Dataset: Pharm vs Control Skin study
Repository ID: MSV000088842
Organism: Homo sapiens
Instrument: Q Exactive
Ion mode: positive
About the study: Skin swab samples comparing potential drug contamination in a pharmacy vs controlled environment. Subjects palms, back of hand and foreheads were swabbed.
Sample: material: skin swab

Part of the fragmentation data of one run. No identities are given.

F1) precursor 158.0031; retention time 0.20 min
- 158.0031	35
- 148.0183	45
- 130.0082	57
- 125.0026	999
- 112.1126	24
- 106.9921	797
- 97.0077	450
- 78.9972	189
- 78.0417	33

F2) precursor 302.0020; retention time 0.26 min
- 272.0653	71
- 260.0133	68
- 209.8697	50
- 200.0442	76
- 190.0412	51
- 189.9878	297
- 165.9880	179
- 150.9770	999
- 150.0150	47
- 135.0023	105
- 114.8934	53
- 112.8957	122
- 102.0914	45
- 70.0655	141
- 58.9411	46

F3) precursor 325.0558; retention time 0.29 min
- 306.0512	23
- 283.0344	102
- 265.0234	999
- 237.0284	174
- 223.0139	51
- 219.0333	90
- 207.0180	21
- 205.0024	187
- 193.0029	75
- 189.0068	290
- 177.0207	132
- 177.0049	131
- 174.9917	175
- 174.0136	42
- 170.9965	614
- 162.9914	205
- 159.0086	250
- 158.9972	433
- 146.9974	35
- 145.0501	44
- 144.9810	438
- 128.9861	95
- 127.0393	44
- 116.9858	102
- 110.9752	109
- 98.9753	310
- 91.0391	24
- 85.0286	131
- 84.9600	35

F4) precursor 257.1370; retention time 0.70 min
- 257.1361	999
- 137.0961	77
- 121.0650	76
- 116.8717	78
- 109.0654	115
- 99.0444	80
- 95.0493	103
- 89.0596	69
- 67.9179	58

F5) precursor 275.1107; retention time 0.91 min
- 275.1104	999
- 249.7736	61
- 239.1280	79
- 196.1686	58
- 116.0709	61
- 85.0398	224
- 84.0811	78
- 84.0089	58
- 78.1045	102
- 78.1004	115
- 70.0656	60
- 61.0399	63

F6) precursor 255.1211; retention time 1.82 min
- 255.1202	999
- 237.1102	108
- 167.0715	89
- 125.0599	89
- 109.0651	133
- 99.0443	87
- 93.0705	87
- 58.9867	82
- 51.8997	58

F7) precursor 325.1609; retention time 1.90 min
- 325.1630	999
- 265.1414	223
- 197.0804	164
- 84.0813	59
- 50.9320	57

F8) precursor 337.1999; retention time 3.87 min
- 337.1993	999
- 327.0921	54
- 319.2271	64
- 319.1912	88
- 301.1789	78
- 243.7840	55
- 153.0913	71
- 151.1121	61
- 145.1012	86
- 139.0753	68
- 137.0959	65
- 125.0594	80
- 123.0803	121
- 119.0856	66
- 109.1013	57
- 109.0805	59
- 109.0653	108
- 107.0857	114
- 99.0440	81
- 97.0652	66
- 95.0858	132
- 95.0490	49
- 93.0701	117
- 83.0494	51
- 81.0702	91
